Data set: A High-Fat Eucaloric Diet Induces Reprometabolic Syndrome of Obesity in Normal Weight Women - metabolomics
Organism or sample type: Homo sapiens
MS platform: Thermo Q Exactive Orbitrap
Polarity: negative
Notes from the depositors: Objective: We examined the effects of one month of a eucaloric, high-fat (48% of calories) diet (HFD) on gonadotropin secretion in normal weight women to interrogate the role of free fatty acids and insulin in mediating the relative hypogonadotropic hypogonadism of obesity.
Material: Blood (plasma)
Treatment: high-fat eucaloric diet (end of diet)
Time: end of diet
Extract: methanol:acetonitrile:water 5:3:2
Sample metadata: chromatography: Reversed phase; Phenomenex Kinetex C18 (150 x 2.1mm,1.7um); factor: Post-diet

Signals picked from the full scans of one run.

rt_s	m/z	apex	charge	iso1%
190	306.122	1.3e5	-	-
190	117.931	1.3e5	-	-
190	294.111	1.2e5	-	-
190	295.143	1.2e5	-	-
190	116.914	1.1e5	-	-
190	280.095	1.0e5	-	-
190	861.550	1.0e5	-	-
190	467.287	1.0e5	-	-
190	236.069	9.7e4	-	-
190	284.127	9.6e4	-	-
190	124.058	9.4e4	-	-
190	216.052	9.2e4	-	-
190	217.120	8.7e4	-	-
190	116.936	8.7e4	-	-
190	240.108	8.6e4	-	-
190	221.058	8.6e4	-	-
190	217.854	8.6e4	-	-
190	200.077	8.1e4	-	-
190	161.913	7.4e4	-	-
190	148.025	1.0e5	-	-
190	176.065	8.7e4	-	-
190	110.023	8.4e4	-	-
190	99.990	8.0e4	-	-
191	238.110	9.7e4	-	-
191	149.035	9.1e4	-	-
191	139.069	7.7e4	-	-
191	111.038	7.7e4	-	-
191	126.066	6.1e4	-	-
191	168.031	8.3e4	-	-
191	802.562	7.7e4	-	-
192	886.554	1.2e5	-	-
192	315.254	1.0e5	-	-
192	701.595	8.1e4	-	-
193	265.148	2.5e5	-	-
193	189.089	2.3e5	-	-
193	180.033	1.9e5	-	-
193	140.939	1.7e5	-	-
193	312.172	1.6e5	-	-
193	116.893	1.5e5	-	-
193	106.052	1.2e5	-	-
193	262.988	1.1e5	-	-
193	174.933	1.0e5	-	-
193	340.204	9.8e4	-	-
193	403.307	7.2e4	-	-
193	122.054	1.9e5	-	-
193	148.034	1.2e5	-	-
193	140.009	1.1e5	-	-
193	254.080	9.6e4	-	-
193	139.014	7.7e4	-	-
193	201.957	1.0e5	-	-
193	160.937	8.0e4	-	-
193	473.386	7.1e4	-	-
194	135.074	6.6e4	-	-
194	295.264	4.0e5	-	-
194	215.057	8.0e4	-	-
194	139.061	7.9e4	-	-
195	890.465	1.2e5	-	-
195	137.939	8.0e4	-	-
195	76.986	1.1e5	-	-
195	110.023	1.0e5	-	-
195	96.044	7.7e4	-	-
195	176.065	8.4e4	-	-
196	157.015	1.0e5	-	-
196	131.009	2.7e5	-	-
196	213.097	9.3e4	-	-
196	151.070	9.1e4	-	-
196	175.073	9.0e4	-	-
196	238.093	9.1e4	-	-
196	111.038	6.6e4	-	-
197	164.057	1.7e5	-	-
197	197.066	7.7e4	-	-
197	139.014	7.1e4	-	-
198	124.058	7.0e4	-	-
198	144.922	7.6e4	-	-
199	137.071	9.9e4	-	-
199	92.032	1.6e5	-	-
199	317.127	1.4e5	-	-
199	160.937	7.7e4	-	-
199	226.092	1.9e5	-	-
199	211.081	1.1e5	-	-
199	185.070	1.1e5	-	-
199	215.093	9.3e4	-	-
199	192.088	7.2e4	-	-
200	238.110	8.1e4	-	-
200	256.236	6.9e4	-	-
200	346.154	8.6e4	-	-
200	106.051	1.2e5	-	-
200	765.527	1.1e5	-	-
200	106.028	7.7e4	-	-
201	116.924	3.3e5	-	-
201	583.256	1.3e5	-	-
201	101.034	7.0e4	-	-
201	206.076	6.1e4	-	-
201	210.042	9.3e4	-	-
201	217.854	6.9e4	-	-
202	117.931	8.2e4	-	-
202	129.032	9.2e4	-	-
203	305.127	3.1e5	-	-
203	214.084	2.5e5	-	-
203	253.096	2.1e5	-	-
